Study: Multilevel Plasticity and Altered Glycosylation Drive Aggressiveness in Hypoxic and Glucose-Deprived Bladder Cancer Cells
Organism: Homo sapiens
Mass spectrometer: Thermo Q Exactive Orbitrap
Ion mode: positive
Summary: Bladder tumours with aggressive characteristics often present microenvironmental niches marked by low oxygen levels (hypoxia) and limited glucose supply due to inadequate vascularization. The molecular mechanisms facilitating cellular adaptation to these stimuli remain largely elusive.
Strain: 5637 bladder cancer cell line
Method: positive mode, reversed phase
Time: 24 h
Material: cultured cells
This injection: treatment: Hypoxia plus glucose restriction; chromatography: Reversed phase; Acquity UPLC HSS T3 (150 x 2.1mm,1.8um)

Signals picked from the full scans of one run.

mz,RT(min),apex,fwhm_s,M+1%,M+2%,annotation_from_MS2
113.9640,0.08,1.9e7,5,-,-,
120.0238,0.08,8.5e6,5,-,-,
148.9771,0.08,4.2e6,7,-,-,
143.0396,0.08,3.9e6,41,-,-,
84.0814,0.08,3.3e6,8,-,-,
89.5074,0.08,2.7e6,40,-,-,
163.0389,0.12,7.2e6,8,-,-,
163.0390,0.21,7.0e6,28,-,-,
150.0372,0.21,2.4e6,43,-,-,
112.9672,0.25,2.5e6,41,-,-,
120.0239,0.27,8.6e6,36,-,-,
130.9665,0.29,1.1e7,41,-,-,
102.0135,0.29,4.3e6,35,-,-,
84.0814,0.29,3.4e6,28,-,-,
81.5213,0.34,1.9e6,41,-,-,
113.9640,0.40,1.9e7,36,-,-,
114.0916,0.55,6.4e6,41,-,-,
79.0219,0.55,4.7e6,41,-,-,
148.9770,0.66,4.0e6,5,-,-,
84.0814,0.66,3.3e6,7,-,-,
102.0135,0.68,3.5e6,7,-,-,
147.1128,0.70,1.5e6,5,-,-,
130.0864,0.70,1.4e6,7,-,-,
133.0972,0.70,4.4e5,5,-,-,
157.0835,0.72,6.7e5,10,-,-,
129.0525,0.72,4.8e5,8,-,-,
225.9147,0.72,4.4e5,5,-,-,
156.0768,0.72,4.3e5,7,-,-,
301.1408,0.74,4.3e6,8,17,2,
217.0471,0.74,3.2e6,7,10,-,
241.0681,0.74,1.6e6,8,10,-,
175.1190,0.74,1.4e6,8,7,-,
317.1148,0.74,1.1e6,7,18,-,
136.0733,0.74,9.4e5,7,-,-,
304.8943,0.74,8.1e5,5,-,-,
288.9218,0.74,7.6e5,5,-,-,
185.1148,0.74,6.4e5,7,-,-,
101.0037,0.74,6.2e5,7,-,-,
220.9345,0.74,6.0e5,5,-,-,
239.1617,0.74,5.3e5,7,-,-,
199.1305,0.74,4.9e5,9,-,-,
196.9614,0.74,4.9e5,7,-,-,
171.0992,0.74,3.9e5,8,-,-,
191.1042,0.74,3.5e5,7,-,-,
226.9514,0.77,1.6e7,4,-,-,
90.9772,0.77,4.4e6,7,-,-,
155.0678,0.77,3.0e6,7,7,-,
139.0730,0.77,3.4e5,7,-,-,
280.0919,0.79,9.0e5,4,-,-,
137.0709,0.79,5.2e5,5,-,-,
219.0266,0.79,4.5e5,4,-,-,
104.1074,0.81,2.7e7,6,10,-,
162.1125,0.81,1.2e7,5,7,-,C7H16NO3+
184.0734,0.81,1.1e7,8,5,-,Phosphocholine; C5H15NO4P [M]+
148.0604,0.81,8.1e6,5,6,-,glutamic acid; C5H9NO4 [M+H]+
203.0526,0.81,6.6e6,5,6,-,
206.0553,0.81,5.0e6,4,-,-,
130.0501,0.81,3.8e6,8,-,-,
150.1125,0.81,2.5e6,5,6,-,
134.0449,0.81,1.4e6,6,-,-,
90.0556,0.81,1.1e6,5,-,-,
170.0424,0.81,9.7e5,5,-,-,
192.0243,0.81,8.1e5,5,-,-,
120.0658,0.81,5.3e5,4,-,-,
222.0292,0.81,5.3e5,4,-,-,
102.0555,0.81,5.0e5,6,-,-,
114.0666,0.81,5.0e5,4,-,-,
178.0087,0.81,4.9e5,4,-,-,
169.9858,0.81,4.7e5,4,-,-,
258.1100,0.81,4.0e5,5,-,-,
132.0769,0.83,1.9e7,9,4,3,
146.1175,0.83,8.4e5,5,-,-,
126.0221,0.83,6.3e5,6,-,-,
164.9300,0.83,4.3e5,8,-,-,
116.0709,0.85,7.9e6,6,6,-,
79.0219,0.85,3.2e6,6,-,-,
119.0858,0.85,2.0e6,165,-,-,
121.0650,0.85,1.4e6,87,-,-,C8H9O+
139.1118,0.85,8.3e5,278,-,-,
142.9481,0.85,6.1e5,9,-,-,
163.1117,0.85,6.0e5,369,-,-,
308.0908,0.87,5.4e6,5,-,-,
118.0865,0.87,4.4e6,8,5,-,
122.0967,0.87,4.3e6,5,-,-,
163.1229,0.87,1.7e6,5,-,-,
136.0617,0.87,1.7e6,8,-,-,
98.9847,0.87,1.3e6,8,-,-,
111.0921,0.87,9.1e5,228,8,-,
160.1332,0.87,8.3e5,4,-,-,
134.0271,0.87,7.6e5,4,-,-,
74.0608,0.87,6.6e5,257,-,-,
164.1071,0.87,3.6e5,4,-,-,
137.0458,0.89,1.8e7,8,-,-,
132.1020,0.89,2.0e6,6,-,-,C6H14NO2+
173.0785,0.89,5.4e5,12,-,-,
128.1436,0.89,4.9e5,5,-,-,
136.0755,0.89,4.4e5,8,-,-,
86.0971,0.89,4.2e5,5,-,-,
136.1121,0.89,4.0e5,9,-,-,
217.1045,0.92,5.1e5,8,-,-,
115.0757,0.92,4.5e5,106,-,-,
115.9578,0.94,8.8e5,9,-,-,
133.9269,0.94,8.5e5,17,-,-,
130.9331,0.94,5.3e5,14,-,-,
111.0236,0.94,4.8e5,6,-,-,
156.9841,0.94,4.3e5,9,-,-,
117.9548,0.94,3.5e5,6,-,-,
172.9564,0.96,3.4e6,13,4,33,
131.9299,0.96,2.7e6,17,-,-,
193.9301,0.96,1.1e6,21,-,-,
149.9404,0.96,1.1e6,19,-,-,
177.9577,0.96,9.8e5,14,-,-,
123.0555,0.96,7.2e5,10,-,-,
234.9565,0.96,4.9e5,13,-,-,
171.9594,0.96,4.7e5,12,-,-,
218.9842,0.96,4.1e5,12,-,-,
141.0064,0.96,3.5e5,9,-,-,
127.9795,0.98,2.1e6,12,3,-,
181.9794,0.98,5.1e5,14,-,-,
199.9900,0.98,4.5e5,14,-,-,
195.9683,0.98,3.8e5,14,-,-,
134.0394,1.00,3.0e6,13,-,-,
102.0343,1.00,8.7e5,13,-,-,
167.0128,1.00,6.8e5,14,-,-,
145.9899,1.00,4.2e5,12,-,-,
157.0835,1.00,3.8e5,15,-,-,
154.9902,1.02,3.6e6,13,4,-,
110.0204,1.02,1.9e6,13,-,-,
123.0406,1.02,8.7e5,12,13,28,
111.0236,1.02,7.2e5,13,-,-,
97.9919,1.02,4.1e5,14,-,-,
98.5126,1.04,5.9e6,13,-,-,
143.0396,1.04,4.4e6,13,4,7,
89.5074,1.04,3.4e6,13,-,-,
81.5213,1.04,2.4e6,14,-,-,
98.0141,1.04,1.1e6,16,-,-,
89.0089,1.04,6.8e5,14,-,-,
97.5149,1.04,4.2e5,13,-,-,
99.0142,1.04,3.6e5,13,-,-,
120.0238,1.07,8.6e6,77,-,-,
102.0135,1.07,4.3e6,78,2,-,
79.0186,1.07,6.8e5,5,-,-,
144.0236,1.07,3.8e5,151,-,-,
169.9773,1.09,1.7e6,12,-,-,
136.0305,1.09,3.6e5,10,-,-,
70.0134,1.11,1.0e6,53,-,-,
144.9821,1.11,9.4e5,13,-,-,
111.9848,1.11,4.3e5,13,-,-,
186.0086,1.11,4.0e5,9,-,-,
224.9483,1.11,3.8e5,17,-,-,
128.9509,1.13,1.2e7,18,2,-,
126.9556,1.13,8.1e5,17,-,-,
155.9742,1.13,7.7e5,60,-,-,
186.9926,1.13,5.0e5,19,-,-,
162.9926,1.13,4.3e5,13,-,-,
130.9665,1.15,8.6e6,50,2,-,
172.9770,1.15,3.0e6,14,-,-,
146.9613,1.15,1.5e6,17,-,-,
210.9327,1.15,3.4e5,21,-,-,
148.9770,1.17,3.4e6,12,2,-,
201.0083,1.17,5.6e5,76,-,-,
128.9712,1.17,5.5e5,51,-,-,
195.0653,1.17,4.8e5,144,-,-,
276.8965,1.20,6.2e5,68,-,-,
112.9563,1.20,3.6e5,43,-,-,
137.0597,1.22,5.0e5,227,-,-,
163.0389,1.24,7.1e6,86,10,-,
158.9614,1.24,2.5e6,41,3,-,
107.9508,1.24,1.7e6,18,-,-,
159.0652,1.24,1.2e6,121,-,-,
110.0091,1.24,1.1e6,193,13,14,
109.1016,1.24,1.0e6,236,10,-,
233.0106,1.24,4.9e5,25,-,-,
127.1119,1.24,4.5e5,259,-,-,
87.0447,1.24,4.4e5,45,-,-,
90.9483,1.24,3.5e5,27,-,-,
141.9586,1.26,1.5e7,54,3,-,
159.9692,1.26,3.0e6,46,3,-,
103.0394,1.26,2.8e6,26,5,2,
140.9617,1.26,2.5e6,266,7,18,
101.0602,1.26,1.9e6,88,6,-,
73.0655,1.26,1.9e6,88,6,-,
99.0809,1.26,1.0e6,63,-,-,C6H11O+
128.0195,1.26,9.7e5,59,13,13,
139.9633,1.26,8.3e5,82,-,-,
79.0187,1.26,8.3e5,41,-,-,
161.0961,1.26,7.4e5,279,-,-,
125.9612,1.26,6.1e5,13,-,-,
102.9707,1.26,6.0e5,45,-,-,
158.9722,1.26,5.3e5,58,-,-,
135.9455,1.26,3.9e5,10,-,-,
118.9429,1.26,3.8e5,12,-,-,
133.0860,1.28,1.1e6,73,-,-,
164.1434,1.28,4.3e5,211,-,-,
136.0618,1.28,3.7e5,6,-,-,
137.0458,1.30,2.6e7,5,-,-,
308.0908,1.30,4.4e6,5,-,-,
123.0555,1.30,3.3e6,5,-,-,C6H6N2O [M+H]+
159.0277,1.30,2.7e6,4,-,-,
182.0812,1.30,1.8e6,4,-,-,
